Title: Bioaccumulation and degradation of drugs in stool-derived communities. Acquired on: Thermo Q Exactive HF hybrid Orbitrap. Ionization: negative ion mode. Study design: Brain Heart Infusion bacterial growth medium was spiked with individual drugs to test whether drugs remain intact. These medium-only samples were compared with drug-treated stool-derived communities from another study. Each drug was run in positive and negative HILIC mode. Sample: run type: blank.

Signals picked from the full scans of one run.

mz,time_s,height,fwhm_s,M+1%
122.975,147,6.5e4,15,-
240.871,147,5.8e4,6,-
449.956,147,4.9e4,2,-
125.899,147,4.5e4,9,-
162.982,147,3.8e4,6,-
437.999,147,3.6e4,2,-
397.004,147,3.2e4,2,-
122.989,147,3.2e4,15,-
68.984,147,3.2e4,16,-
68.996,147,2.7e4,6,-
92.025,147,2.7e4,5,-
236.870,147,2.6e4,3,-
96.975,147,2.5e4,3,-
136.862,147,2.6e5,12,-
123.901,147,1.4e5,11,-
185.947,147,1.1e5,4,-
317.880,147,7.7e4,9,-
98.906,147,5.5e4,8,-
281.025,147,4.7e4,5,-
138.859,147,4.6e4,13,-
337.844,147,4.3e4,3,-
325.184,147,3.0e4,6,-
87.019,147,2.6e4,5,-
289.886,148,1.9e5,8,-
188.941,148,1.8e5,4,24
327.859,148,1.5e5,3,-
341.836,148,1.3e5,9,-
186.933,148,1.2e5,5,-
275.880,148,1.1e5,4,-
349.867,148,9.5e4,7,-
217.013,148,9.1e4,5,-
189.940,148,6.8e4,3,-
342.836,148,5.3e4,5,-
143.951,148,5.0e4,4,-
145.930,148,4.4e4,8,-
265.014,148,4.2e4,4,-
281.854,148,3.9e4,4,-
484.790,148,3.6e4,8,-
165.019,148,3.1e4,5,-
199.022,148,3.0e4,5,-
229.013,148,2.9e4,5,-
296.941,148,2.7e4,7,-
188.984,148,2.5e4,7,-
233.930,148,2.7e5,4,-
239.903,148,2.4e5,6,-
372.808,148,1.9e5,3,34
257.819,148,1.7e5,2,-
206.906,148,1.3e5,4,-
157.931,148,9.7e4,5,-
279.857,148,8.7e4,3,-
307.896,148,7.9e4,8,-
319.827,148,6.7e4,3,-
404.846,148,6.6e4,4,-
333.896,148,6.5e4,8,-
142.943,148,5.9e4,3,-
278.930,148,5.1e4,10,-
237.871,148,4.6e4,5,-
389.811,148,4.5e4,3,-
290.885,148,4.2e4,6,-
506.772,148,4.2e4,5,-
252.911,148,3.5e4,2,-
310.902,148,3.3e4,9,-
257.919,148,3.2e4,7,-
144.030,148,2.8e4,11,-
242.873,148,2.8e4,5,-
170.833,149,1.9e5,4,-
299.919,149,1.8e5,5,-
255.822,149,1.7e5,2,-
168.836,149,1.6e5,3,-
235.003,149,1.5e5,4,-
265.851,149,1.5e5,3,-
197.909,149,1.2e5,4,-
267.848,149,1.1e5,2,-
267.010,149,1.0e5,5,-
338.859,149,9.2e4,6,-
219.845,149,9.2e4,3,-
221.842,149,9.2e4,3,-
249.019,149,7.3e4,5,-
349.829,149,6.0e4,3,-
259.816,149,5.7e4,2,-
174.828,149,5.5e4,3,-
248.922,149,5.1e4,3,-
238.870,149,4.9e4,6,-
264.882,149,4.6e4,7,-
201.957,149,4.4e4,4,-
218.853,149,4.1e4,4,-
385.833,149,4.0e4,8,-
351.828,149,3.6e4,2,-
348.859,149,3.5e4,3,-
171.007,149,3.4e4,6,-
235.908,149,3.3e4,8,-
231.028,149,3.1e4,3,-
257.913,149,2.9e4,8,-
263.035,149,2.7e4,3,-
203.937,149,2.5e4,3,-
73.029,149,2.5e4,6,-
142.981,149,2.7e5,8,-
216.854,149,2.1e5,4,-
215.877,149,2.1e5,3,-
171.910,149,1.6e5,4,-
172.830,149,1.3e5,3,-
136.891,149,1.2e5,3,-
229.874,149,9.3e4,5,-
195.913,149,8.3e4,3,-
178.903,149,8.1e4,5,-
198.988,149,7.5e4,2,-
202.929,149,7.3e4,4,-
271.897,149,6.4e4,4,-
154.997,149,4.0e4,3,-
212.965,149,3.8e4,7,-
277.828,149,3.7e4,3,-
311.834,149,3.6e4,4,-
236.953,149,3.5e4,4,-
119.053,149,3.3e4,8,-
204.993,149,3.3e4,16,-
474.834,149,3.1e4,5,-
340.854,149,3.1e4,8,-
99.971,149,2.8e4,5,-
158.045,149,2.7e4,7,-
161.913,149,2.4e4,2,-
323.834,149,2.3e4,3,-
113.323,149,2.2e4,7,-
275.888,149,1.4e5,5,-
196.902,149,1.3e5,4,-
232.925,149,1.3e5,9,-
403.878,149,1.3e5,4,-
192.911,149,1.2e5,5,-
294.831,149,1.0e5,3,-
202.997,149,8.1e4,3,-
472.834,149,7.7e4,5,-
351.869,149,6.1e4,4,-
224.908,149,5.4e4,5,-
300.912,149,5.3e4,3,-
347.833,149,5.2e4,3,-
277.877,149,4.6e4,3,-
259.909,149,4.3e4,6,-
220.960,149,4.3e4,8,-
185.006,149,3.9e4,9,-
408.858,149,3.9e4,3,-
357.873,149,3.8e4,3,-
234.921,149,3.8e4,6,-
217.854,149,3.8e4,5,-
238.836,149,3.6e4,14,-
234.872,149,3.5e4,6,-
323.014,149,3.5e4,9,-
216.876,149,3.2e4,2,-
214.859,149,3.1e4,3,-
148.938,149,3.1e4,5,-
283.021,149,2.7e4,7,-
196.946,149,2.3e4,6,-
285.909,150,2.4e5,10,-
316.875,150,6.3e4,4,-
143.915,150,5.2e4,4,-
340.870,150,5.1e4,8,-
61.997,150,5.1e4,8,-
164.035,150,4.0e4,10,-
486.801,150,3.8e4,3,-
276.888,150,3.7e4,3,-
120.038,150,3.6e4,9,-
440.796,150,3.6e4,4,-
135.894,150,3.5e4,3,-
69.005,150,3.1e4,16,-
508.783,150,2.4e4,3,-
332.869,150,2.2e4,3,-
174.956,150,1.3e5,17,-
88.987,150,7.1e4,7,-
342.877,150,6.3e4,5,-
240.945,150,5.7e4,6,-
406.847,150,5.0e4,4,-
256.921,150,5.0e4,8,-
171.946,150,4.7e4,3,-
221.914,150,2.5e4,3,-
108.045,150,2.2e4,4,-
286.951,151,2.3e5,3,-
164.956,151,1.1e5,5,-
104.953,151,8.6e4,6,-
353.896,151,4.6e4,7,-
308.933,151,3.8e4,4,-
190.881,151,3.8e4,5,-
421.884,151,2.7e4,6,-
102.956,151,2.4e5,19,-
272.053,151,9.6e4,2,-
173.957,151,8.9e4,8,-
154.947,151,6.4e4,6,-
375.878,151,4.6e4,6,-
219.963,151,3.8e4,6,-
255.880,152,1.0e5,4,-
384.862,152,6.7e4,5,-
264.934,152,6.7e4,5,-
308.916,152,6.5e4,2,-
408.028,152,5.1e4,2,-
187.022,152,3.8e4,6,-
314.932,152,3.7e4,4,-
259.919,152,3.7e4,5,-
310.931,152,3.3e4,3,-
246.945,152,3.2e4,4,-
156.030,152,2.5e4,7,-
116.905,152,1.5e5,5,-
332.922,152,1.2e5,3,-
238.932,152,1.1e5,5,-
97.930,152,5.8e4,3,-
185.916,152,5.3e4,8,-
322.914,152,5.3e4,4,-
124.121,152,3.8e4,4,-
243.171,152,3.3e4,4,-
160.061,152,2.8e4,6,-
117.918,152,2.4e5,6,-
102.931,152,2.1e5,7,-
129.038,152,1.7e5,23,-
252.903,152,1.6e5,16,-
374.907,152,1.1e5,4,-
128.928,152,1.0e5,5,-
468.897,152,8.3e4,3,-
91.020,152,7.3e4,11,-
128.008,152,6.6e4,14,-
119.924,152,6.5e4,4,-
133.923,152,6.0e4,6,-
324.908,152,5.1e4,9,-
604.872,152,4.4e4,2,-
240.929,152,4.2e4,5,-
306.823,152,4.1e4,5,-
443.866,152,4.0e4,4,-
157.050,152,2.5e4,13,-
325.906,152,2.5e4,3,-
439.888,152,2.3e4,2,-
320.891,153,2.2e5,4,15
342.873,153,2.0e5,3,21
312.836,153,1.6e5,5,24
536.885,153,1.1e5,2,-
400.909,153,8.1e4,3,-
105.018,153,7.2e4,12,-
546.836,153,7.0e4,3,-
274.885,153,6.4e4,5,-
142.995,153,5.8e4,3,-
89.940,153,5.3e4,12,-
392.896,153,4.8e4,6,-
371.901,153,4.0e4,3,-
386.861,153,3.7e4,6,-
84.938,153,3.5e4,6,-
127.014,153,3.4e4,8,-
173.883,153,2.6e4,7,-
75.008,153,2.2e5,13,-
530.866,153,1.5e5,3,-
306.919,153,1.3e5,5,-
192.066,153,1.2e5,20,-
600.854,153,8.3e4,3,-
84.990,153,7.0e4,4,-
86.985,153,6.9e4,2,-
196.022,153,4.9e4,4,-
83.930,153,3.8e4,10,-
212.989,153,3.4e4,5,-
646.857,153,3.3e4,2,-
469.913,153,3.3e4,2,-
62.240,153,3.1e4,3,-
153.000,153,2.7e4,4,-
140.035,153,2.7e4,24,-
174.929,153,2.4e4,6,-
173.045,153,2.3e4,2,-
176.038,153,2.2e4,7,-
462.879,154,2.3e5,4,-
656.886,154,2.1e5,2,-
410.861,154,1.6e5,4,-
464.879,154,1.4e5,3,-
724.873,154,1.3e5,2,-
598.854,154,1.1e5,3,-
398.886,154,9.5e4,3,-
532.866,154,9.2e4,3,-
442.894,154,7.6e4,3,-
171.931,154,7.4e4,7,-
792.861,154,6.9e4,2,-
666.842,154,6.8e4,3,-
333.938,154,6.4e4,4,-
668.841,154,5.9e4,2,-
265.951,154,5.8e4,4,-
614.823,154,5.7e4,2,-
510.882,154,5.6e4,3,-
534.862,154,5.2e4,3,-
401.926,154,4.8e4,3,-
209.122,154,4.8e4,3,-
578.869,154,4.2e4,2,-
348.886,154,3.9e4,3,-
393.893,154,3.6e4,4,-
186.077,154,3.3e4,3,-
435.894,154,3.3e4,8,-
62.241,154,3.0e4,3,-
79.237,154,2.9e4,3,-
79.238,154,2.8e4,2,-
376.904,154,2.6e4,2,-
478.848,154,1.1e5,3,-
388.878,154,1.1e5,3,-
330.899,154,8.8e4,8,-
466.874,154,6.8e4,3,-
293.049,154,6.1e4,3,-
95.975,154,5.3e4,10,-
112.014,154,3.1e4,9,-
215.009,154,2.7e4,6,-
542.822,154,2.7e4,6,-
153.030,154,2.6e4,4,-
456.866,154,2.5e4,3,-
173.081,154,2.5e4,2,-
179.056,154,1.4e5,4,-
225.061,154,1.1e5,3,-
504.937,154,5.9e4,1,-
261.979,154,5.7e4,2,-
278.981,154,5.5e4,2,-
436.879,154,4.5e4,5,-
159.085,154,4.1e4,11,-
328.904,155,2.2e5,8,-
97.011,155,2.0e5,1,-
100.951,155,1.7e5,7,13
88.003,155,7.0e4,19,-
436.949,155,7.0e4,3,-
291.967,155,4.0e4,2,-
184.007,155,2.7e4,17,-
247.001,155,2.6e4,2,-
300.974,155,2.0e5,2,-
232.987,155,1.8e5,2,-
174.926,155,1.6e5,10,-
164.999,155,1.1e5,2,-
368.962,155,9.6e4,2,-
155.991,155,6.7e4,4,-
101.941,155,6.0e4,7,-
215.033,155,5.0e4,2,-
127.941,155,3.9e4,6,-
422.817,155,3.2e4,4,-
380.917,155,2.9e4,2,-
280.989,155,2.5e4,5,-
111.007,155,2.2e4,6,-
378.917,155,7.5e4,2,-
242.942,155,7.2e4,2,-
310.930,155,6.5e4,2,-
130.936,155,5.2e4,13,-
175.924,155,4.7e4,6,-
354.829,155,4.2e4,6,-
165.894,155,4.2e4,9,-
244.848,155,3.4e4,2,-
446.905,155,3.3e4,2,-
161.935,155,3.3e4,19,-
191.928,155,2.6e4,4,-
130.991,156,9.2e4,2,-
257.846,156,5.4e4,3,-
217.854,156,5.2e4,11,-
181.989,156,4.9e4,1,-
92.928,156,3.4e4,4,-
137.891,156,3.2e4,12,-
136.891,156,2.2e5,13,-
256.846,156,1.4e5,6,-
90.933,156,7.9e4,5,-
147.926,156,7.5e4,25,-
200.858,156,7.0e4,4,-
372.808,156,4.0e4,3,-
85.946,156,3.9e4,13,-
508.783,156,3.8e4,2,-
132.899,156,3.6e4,6,-
351.868,156,2.9e4,5,-
289.885,156,2.6e4,4,-
227.140,156,2.4e4,12,-
160.935,156,2.0e5,20,-
201.906,156,1.4e5,14,-
135.894,156,1.0e5,4,-
199.851,156,9.7e4,11,-
280.898,156,7.4e4,5,-
229.901,156,6.2e4,4,-
162.931,156,4.2e4,13,-
318.874,156,3.5e4,4,-
185.911,156,3.3e4,4,-
284.841,156,3.2e4,9,-
103.936,156,2.9e4,4,-
206.906,156,2.9e4,6,-
259.919,156,2.9e4,4,-
348.859,156,2.6e4,2,-
214.859,156,2.5e4,2,-
243.171,156,2.4e4,11,-
390.838,156,2.3e4,3,-
228.905,156,2.3e4,3,-
411.881,156,2.2e4,3,-
194.955,156,2.1e4,4,-
102.948,157,1.4e5,5,-
129.019,157,1.2e5,2,-
91.018,157,1.1e5,15,-
294.831,157,8.8e4,4,17
174.887,157,6.1e4,13,-
119.907,157,5.9e4,8,-
325.862,157,4.8e4,4,-
218.853,157,4.5e4,4,-
240.996,157,4.0e4,2,-
286.841,157,4.0e4,5,-
100.938,157,4.0e4,7,-
89.925,157,4.0e4,20,-
272.934,157,3.2e4,2,-
210.916,157,2.9e4,3,-
342.855,157,2.4e4,2,-
476.832,157,2.2e4,2,-
260.916,157,1.8e5,11,-
194.924,157,1.4e5,12,-
163.897,157,1.1e5,5,-
148.918,157,8.1e4,4,-
262.912,157,6.0e4,11,-
174.863,157,4.3e4,4,-
406.847,157,3.6e4,4,-
